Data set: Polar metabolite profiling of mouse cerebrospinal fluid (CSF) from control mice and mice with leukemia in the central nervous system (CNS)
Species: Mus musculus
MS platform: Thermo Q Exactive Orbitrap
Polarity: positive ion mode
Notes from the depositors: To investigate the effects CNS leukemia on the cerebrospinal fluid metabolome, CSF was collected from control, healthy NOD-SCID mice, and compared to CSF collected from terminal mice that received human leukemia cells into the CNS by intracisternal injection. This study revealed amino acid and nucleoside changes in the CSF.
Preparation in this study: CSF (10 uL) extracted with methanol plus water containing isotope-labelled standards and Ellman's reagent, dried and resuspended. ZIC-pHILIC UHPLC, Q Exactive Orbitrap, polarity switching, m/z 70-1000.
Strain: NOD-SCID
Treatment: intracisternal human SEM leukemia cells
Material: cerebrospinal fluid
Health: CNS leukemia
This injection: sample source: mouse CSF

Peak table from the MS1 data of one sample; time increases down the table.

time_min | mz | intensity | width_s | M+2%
2.70 | 263.094 | 2.3e5 | 13 | -
2.73 | 165.048 | 1.2e6 | 16 | -
2.73 | 187.082 | 9.6e5 | 24 | -
2.73 | 238.082 | 7.1e5 | 27 | -
2.73 | 213.123 | 6.0e5 | 34 | -
2.73 | 350.214 | 5.4e5 | 21 | -
2.73 | 308.069 | 4.3e5 | 27 | -
2.73 | 161.071 | 3.8e5 | 29 | -
2.73 | 208.016 | 3.1e5 | 10 | -
2.73 | 397.154 | 2.6e5 | 16 | -
2.73 | 243.182 | 2.5e5 | 22 | -
2.73 | 354.128 | 2.4e5 | 14 | -
2.75 | 228.195 | 7.1e5 | 96 | -
2.75 | 112.112 | 5.9e5 | 45 | -
2.75 | 182.044 | 5.6e5 | 22 | -
2.75 | 172.079 | 2.3e5 | 16 | -
2.78 | 182.081 | 1.4e6 | 53 | -
2.78 | 140.034 | 8.6e5 | 18 | -
2.78 | 166.050 | 6.5e5 | 43 | -
2.78 | 205.097 | 5.4e5 | 18 | -
2.78 | 293.156 | 3.7e5 | 27 | -
2.78 | 255.049 | 3.4e5 | 6 | -
2.78 | 185.128 | 3.3e5 | 24 | -
2.78 | 191.164 | 2.8e5 | 11 | -
2.81 | 294.053 | 2.0e6 | 40 | -
2.81 | 183.076 | 2.0e6 | 62 | -
2.81 | 150.102 | 1.4e6 | 24 | -
2.81 | 131.081 | 8.9e5 | 16 | -
2.81 | 250.091 | 5.1e5 | 16 | -
2.81 | 234.206 | 4.6e5 | 24 | -
2.81 | 300.107 | 4.1e5 | 11 | -
2.81 | 284.095 | 3.7e5 | 18 | -
2.81 | 249.134 | 3.7e5 | 42 | -
2.81 | 157.170 | 3.2e5 | 26 | -
2.81 | 132.102 | 2.7e5 | 46 | -
2.81 | 232.107 | 2.5e5 | 22 | -
2.83 | 124.063 | 1.6e6 | 21 | -
2.83 | 133.076 | 1.5e6 | 27 | -
2.83 | 568.991 | 4.9e5 | 26 | -
2.83 | 309.107 | 3.8e5 | 59 | -
2.83 | 261.130 | 3.0e5 | 18 | -
2.83 | 263.102 | 2.9e5 | 38 | -
2.83 | 291.140 | 2.7e5 | 13 | -
2.83 | 141.138 | 2.3e5 | 40 | -
2.83 | 285.199 | 1.7e5 | 14 | -
2.86 | 154.097 | 1.1e6 | 19 | -
2.86 | 170.044 | 5.5e5 | 24 | -
2.86 | 268.960 | 5.4e5 | 19 | -
2.86 | 197.063 | 3.8e5 | 22 | -
2.86 | 322.102 | 3.5e5 | 50 | -
2.86 | 188.055 | 3.0e5 | 19 | -
2.89 | 268.128 | 1.5e6 | 40 | -
2.89 | 324.146 | 1.3e6 | 34 | -
2.89 | 109.076 | 1.1e6 | 24 | -
2.89 | 299.086 | 7.6e5 | 16 | -
2.89 | 211.107 | 6.4e5 | 45 | -
2.89 | 143.045 | 5.0e5 | 13 | -
2.89 | 326.143 | 4.7e5 | 38 | -
2.89 | 313.121 | 4.6e5 | 30 | -
2.89 | 431.383 | 4.3e5 | 54 | -
2.89 | 229.104 | 3.8e5 | 22 | -
2.89 | 125.034 | 3.6e5 | 16 | -
2.89 | 219.076 | 3.3e5 | 45 | -
2.89 | 166.061 | 3.2e5 | 13 | -
2.89 | 110.071 | 3.1e5 | 16 | -
2.89 | 275.123 | 3.1e5 | 24 | -
2.89 | 304.138 | 2.8e5 | 16 | -
2.89 | 174.112 | 2.6e5 | 24 | -
2.89 | 316.102 | 2.0e5 | 11 | -
2.89 | 276.107 | 2.0e5 | 22 | -
2.91 | 100.076 | 2.3e6 | 24 | -
2.91 | 210.076 | 2.1e6 | 18 | -
2.91 | 138.055 | 1.8e6 | 30 | -
2.91 | 96.044 | 1.1e6 | 13 | -
2.91 | 182.092 | 1.1e6 | 21 | -
2.91 | 278.113 | 5.2e5 | 45 | -
2.91 | 315.138 | 3.1e5 | 27 | -
2.91 | 163.086 | 2.7e5 | 19 | -
2.91 | 319.089 | 2.2e5 | 22 | -
2.94 | 277.138 | 3.4e5 | 11 | -
2.94 | 252.144 | 3.0e5 | 18 | -
2.94 | 87.092 | 1.8e5 | 13 | -
2.97 | 108.068 | 1.1e6 | 18 | -
2.97 | 284.196 | 1.0e6 | 51 | -
2.97 | 264.114 | 8.2e5 | 10 | -
2.97 | 127.055 | 8.0e5 | 11 | -
2.97 | 122.060 | 2.9e5 | 43 | -
2.97 | 210.196 | 2.5e5 | 61 | -
2.97 | 157.049 | 2.3e5 | 18 | -
2.97 | 211.119 | 1.9e5 | 14 | -
2.99 | 267.097 | 2.2e6 | 35 | -
2.99 | 209.092 | 2.1e6 | 30 | -
2.99 | 366.074 | 1.9e6 | 35 | -
2.99 | 431.035 | 1.3e6 | 32 | -
2.99 | 75.100 | 1.3e6 | 72 | -
2.99 | 140.070 | 1.3e6 | 38 | -
2.99 | 178.097 | 1.3e6 | 24 | -
2.99 | 107.060 | 1.2e6 | 21 | -
2.99 | 280.174 | 1.2e6 | 24 | -
2.99 | 193.061 | 1.0e6 | 21 | -
2.99 | 163.067 | 8.8e5 | 11 | -
2.99 | 267.118 | 8.1e5 | 18 | -
2.99 | 198.066 | 6.7e5 | 16 | -
2.99 | 294.136 | 6.4e5 | 26 | -
2.99 | 124.039 | 5.7e5 | 21 | -
2.99 | 235.118 | 4.6e5 | 26 | -
2.99 | 351.081 | 3.6e5 | 45 | -
2.99 | 116.107 | 3.4e5 | 46 | -
2.99 | 248.102 | 3.4e5 | 41 | -
2.99 | 325.150 | 3.3e5 | 14 | -
2.99 | 267.049 | 3.3e5 | 19 | -
2.99 | 115.123 | 3.3e5 | 103 | -
2.99 | 280.138 | 3.1e5 | 22 | -
2.99 | 296.133 | 3.1e5 | 26 | -
2.99 | 259.114 | 2.7e5 | 19 | -
2.99 | 259.081 | 2.7e5 | 22 | -
2.99 | 235.071 | 2.4e5 | 24 | -
3.02 | 239.175 | 2.0e6 | 21 | -
3.02 | 211.071 | 1.3e6 | 38 | -
3.02 | 761.991 | 1.3e6 | 24 | -
3.02 | 341.125 | 1.1e6 | 24 | 32
3.02 | 156.078 | 1.1e6 | 18 | -
3.02 | 217.107 | 1.0e6 | 29 | -
3.02 | 179.081 | 1.0e6 | 53 | -
3.02 | 152.082 | 7.7e5 | 18 | -
3.02 | 297.161 | 7.7e5 | 10 | -
3.02 | 102.128 | 6.7e5 | 75 | -
3.02 | 155.073 | 4.7e5 | 18 | -
3.02 | 448.992 | 4.4e5 | 35 | -
3.02 | 123.018 | 4.0e5 | 10 | -
3.02 | 222.060 | 3.5e5 | 16 | -
3.02 | 243.133 | 3.4e5 | 18 | -
3.02 | 119.089 | 3.3e5 | 14 | -
3.02 | 230.138 | 3.1e5 | 13 | -
3.02 | 173.081 | 2.7e5 | 16 | -
3.02 | 470.296 | 2.4e5 | 14 | -
3.02 | 196.080 | 2.0e5 | 13 | -
3.05 | 139.050 | 1.3e6 | 27 | -
3.05 | 177.066 | 1.2e6 | 19 | -
3.05 | 155.076 | 8.5e5 | 16 | -
3.05 | 334.149 | 7.2e5 | 13 | -
3.05 | 180.076 | 4.1e5 | 19 | -
3.05 | 155.133 | 3.8e5 | 18 | -
3.05 | 194.027 | 3.6e5 | 22 | -
3.05 | 204.050 | 3.6e5 | 16 | -
3.05 | 321.105 | 3.0e5 | 21 | -
3.05 | 211.060 | 2.5e5 | 10 | -
3.05 | 272.112 | 2.4e5 | 19 | -
3.05 | 158.154 | 2.1e5 | 29 | -
3.05 | 211.079 | 1.9e5 | 18 | -
3.07 | 123.050 | 1.5e6 | 10 | -
3.07 | 124.052 | 1.4e6 | 11 | -
3.07 | 123.051 | 1.3e6 | 8 | -
3.07 | 281.112 | 1.2e6 | 24 | -
3.07 | 242.065 | 1.0e6 | 40 | -
3.07 | 119.060 | 8.9e5 | 30 | -
3.07 | 141.102 | 7.9e5 | 16 | -
3.07 | 160.087 | 6.5e5 | 24 | -
3.07 | 123.092 | 6.2e5 | 11 | -
3.07 | 265.070 | 4.8e5 | 13 | -
3.07 | 244.117 | 3.5e5 | 26 | -
3.07 | 180.113 | 3.2e5 | 29 | -
3.07 | 280.128 | 3.2e5 | 37 | -
3.07 | 289.055 | 3.0e5 | 16 | -
3.07 | 218.175 | 2.7e5 | 21 | -
3.07 | 185.128 | 2.6e5 | 10 | -
3.07 | 298.139 | 2.6e5 | 42 | -
3.07 | 197.044 | 2.6e5 | 19 | -
3.07 | 176.081 | 2.5e5 | 14 | -
3.07 | 284.232 | 2.2e5 | 13 | -
3.07 | 425.238 | 2.2e5 | 16 | -
3.07 | 188.128 | 2.1e5 | 16 | -
3.10 | 154.050 | 2.2e6 | 16 | -
3.10 | 208.108 | 1.7e6 | 27 | -
3.10 | 299.123 | 1.5e6 | 22 | -
3.10 | 136.039 | 1.4e6 | 13 | -
3.10 | 141.054 | 5.6e5 | 16 | -
3.10 | 144.102 | 5.5e5 | 18 | -
3.10 | 762.993 | 4.7e5 | 27 | -
3.10 | 273.107 | 4.7e5 | 59 | -
3.10 | 269.076 | 4.6e5 | 40 | -
3.10 | 184.097 | 4.5e5 | 29 | -
3.10 | 202.107 | 4.4e5 | 62 | -
3.10 | 194.117 | 3.6e5 | 51 | -
3.10 | 123.062 | 3.4e5 | 6 | -
3.10 | 306.117 | 3.1e5 | 53 | -
3.10 | 74.060 | 3.1e5 | 67 | -
3.10 | 275.105 | 3.0e5 | 32 | -
3.10 | 194.045 | 2.7e5 | 37 | -
3.10 | 308.123 | 2.3e5 | 35 | -
3.10 | 317.133 | 2.1e5 | 13 | -
3.13 | 268.081 | 1.2e6 | 40 | -
3.13 | 190.107 | 9.4e5 | 61 | -
3.13 | 160.097 | 8.2e5 | 21 | -
3.13 | 142.620 | 8.0e5 | 22 | -
3.13 | 171.149 | 6.4e5 | 22 | -
3.13 | 167.092 | 5.1e5 | 18 | -
3.13 | 338.087 | 5.1e5 | 22 | -
3.13 | 358.112 | 4.2e5 | 29 | -
3.13 | 328.977 | 3.8e5 | 14 | -
